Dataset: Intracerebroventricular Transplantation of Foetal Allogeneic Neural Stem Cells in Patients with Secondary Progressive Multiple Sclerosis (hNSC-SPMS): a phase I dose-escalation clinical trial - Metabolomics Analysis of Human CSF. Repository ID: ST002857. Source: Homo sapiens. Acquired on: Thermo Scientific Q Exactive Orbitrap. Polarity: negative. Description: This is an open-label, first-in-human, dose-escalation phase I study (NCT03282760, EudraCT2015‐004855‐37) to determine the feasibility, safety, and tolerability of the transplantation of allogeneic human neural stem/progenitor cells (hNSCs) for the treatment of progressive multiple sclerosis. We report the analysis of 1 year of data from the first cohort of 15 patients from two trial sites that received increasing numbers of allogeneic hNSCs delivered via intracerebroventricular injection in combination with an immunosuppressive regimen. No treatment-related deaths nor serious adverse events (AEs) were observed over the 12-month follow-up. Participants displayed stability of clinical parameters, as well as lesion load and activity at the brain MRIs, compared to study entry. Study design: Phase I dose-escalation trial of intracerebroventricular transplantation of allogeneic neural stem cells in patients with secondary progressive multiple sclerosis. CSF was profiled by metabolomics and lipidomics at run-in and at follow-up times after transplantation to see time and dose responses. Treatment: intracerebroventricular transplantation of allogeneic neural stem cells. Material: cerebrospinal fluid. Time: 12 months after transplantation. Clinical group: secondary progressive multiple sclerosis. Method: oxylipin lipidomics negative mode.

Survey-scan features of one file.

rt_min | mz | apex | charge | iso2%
5.93 | 659.157 | 3.4e4 | - | -
5.93 | 176.071 | 2.0e4 | - | -
5.94 | 177.085 | 2.5e4 | - | -
5.94 | 189.041 | 2.3e4 | - | -
5.96 | 116.927 | 2.1e4 | - | -
5.97 | 563.468 | 5.7e4 | - | -
5.97 | 491.359 | 5.0e4 | - | -
5.97 | 497.093 | 3.2e4 | - | -
5.98 | 781.547 | 3.9e4 | - | -
5.98 | 297.153 | 2.1e4 | - | -
5.99 | 795.563 | 4.4e4 | - | -
5.99 | 473.400 | 3.5e4 | - | -
6.00 | 187.050 | 2.6e4 | - | -
6.00 | 252.135 | 2.1e4 | - | -
6.00 | 228.114 | 2.1e4 | - | -
6.00 | 186.041 | 2.0e4 | - | -
6.00 | 769.548 | 2.6e4 | - | -
6.00 | 205.061 | 2.1e4 | - | -
6.01 | 747.566 | 3.1e4 | - | -
6.01 | 146.046 | 2.3e4 | - | -
6.01 | 226.073 | 2.1e4 | - | -
6.02 | 240.064 | 6.0e4 | - | -
6.02 | 174.041 | 2.4e4 | - | -
6.02 | 208.097 | 2.0e4 | - | -
6.04 | 150.074 | 2.4e4 | - | -
6.04 | 202.073 | 2.3e4 | - | -
6.04 | 272.151 | 2.0e4 | - | -
6.05 | 198.041 | 2.2e4 | - | -
6.05 | 220.072 | 2.2e4 | - | -
6.05 | 212.103 | 2.2e4 | - | -
6.05 | 226.119 | 2.1e4 | - | -
6.06 | 257.104 | 2.1e4 | - | -
6.06 | 120.008 | 2.0e4 | - | -
6.07 | 223.374 | 2.3e4 | - | -
6.07 | 156.019 | 2.0e4 | - | -
6.08 | 228.077 | 2.3e4 | - | -
6.08 | 168.019 | 2.2e4 | - | -
6.09 | 141.030 | 2.7e4 | - | -
6.09 | 189.041 | 2.1e4 | - | -
6.09 | 161.058 | 2.0e4 | - | -
6.11 | 180.056 | 2.2e4 | - | -
6.11 | 213.124 | 2.8e4 | - | -
6.11 | 225.007 | 2.2e4 | - | -
6.11 | 115.919 | 2.2e4 | - | -
6.11 | 128.012 | 2.2e4 | - | -
6.12 | 240.064 | 5.7e4 | - | -
6.12 | 160.070 | 2.0e4 | - | -
6.13 | 219.077 | 2.4e4 | - | -
6.13 | 224.104 | 2.1e4 | - | -
6.13 | 161.054 | 2.0e4 | - | -
6.14 | 114.074 | 2.4e4 | - | -
6.14 | 182.072 | 2.2e4 | - | -
6.14 | 272.150 | 2.2e4 | - | -
6.14 | 224.093 | 2.1e4 | - | -
6.14 | 159.019 | 2.0e4 | - | -
6.15 | 196.072 | 2.5e4 | - | -
6.15 | 112.075 | 2.4e4 | - | -
6.15 | 511.234 | 2.2e4 | - | -
6.15 | 253.119 | 2.2e4 | - | -
6.16 | 108.008 | 2.1e4 | - | -
6.18 | 155.090 | 2.3e4 | - | -
6.18 | 226.119 | 2.0e4 | - | -
6.18 | 205.061 | 2.6e4 | - | -
6.18 | 287.151 | 2.0e4 | - | -
6.19 | 127.039 | 2.2e4 | - | -
6.19 | 120.008 | 2.0e4 | - | -
6.20 | 229.073 | 2.6e4 | - | -
6.20 | 170.118 | 2.5e4 | - | -
6.20 | 160.062 | 2.3e4 | - | -
6.20 | 619.481 | 2.0e4 | - | -
6.21 | 256.130 | 2.3e4 | - | -
6.22 | 186.041 | 2.3e4 | - | -
6.22 | 112.075 | 2.6e4 | - | -
6.22 | 239.103 | 2.0e4 | - | -
6.23 | 212.104 | 2.1e4 | - | -
6.23 | 224.103 | 2.0e4 | - | -
6.23 | 618.477 | 4.9e4 | - | -
6.23 | 225.160 | 2.6e4 | - | -
6.23 | 224.093 | 2.1e4 | - | -
6.23 | 160.062 | 2.0e4 | - | -
6.24 | 248.104 | 2.4e4 | - | -
6.24 | 189.041 | 2.4e4 | - | -
6.25 | 196.051 | 2.8e4 | - | -
6.25 | 214.062 | 2.4e4 | - | -
6.25 | 435.082 | 2.4e4 | - | -
6.25 | 163.070 | 2.3e4 | - | -
6.25 | 215.082 | 2.2e4 | - | -
6.25 | 122.011 | 2.4e4 | - | -
6.26 | 186.030 | 2.6e4 | - | -
6.26 | 242.093 | 2.5e4 | - | -
6.26 | 117.008 | 2.3e4 | - | -
6.26 | 233.093 | 2.1e4 | - | -
6.27 | 193.072 | 2.3e4 | - | -
6.27 | 176.071 | 2.2e4 | - | -
6.27 | 278.151 | 2.1e4 | - | -
6.27 | 141.030 | 2.3e4 | - | -
6.27 | 168.019 | 2.3e4 | - | -
6.28 | 219.077 | 2.5e4 | - | -
6.29 | 211.073 | 2.3e4 | - | -
6.30 | 202.108 | 2.4e4 | - | -
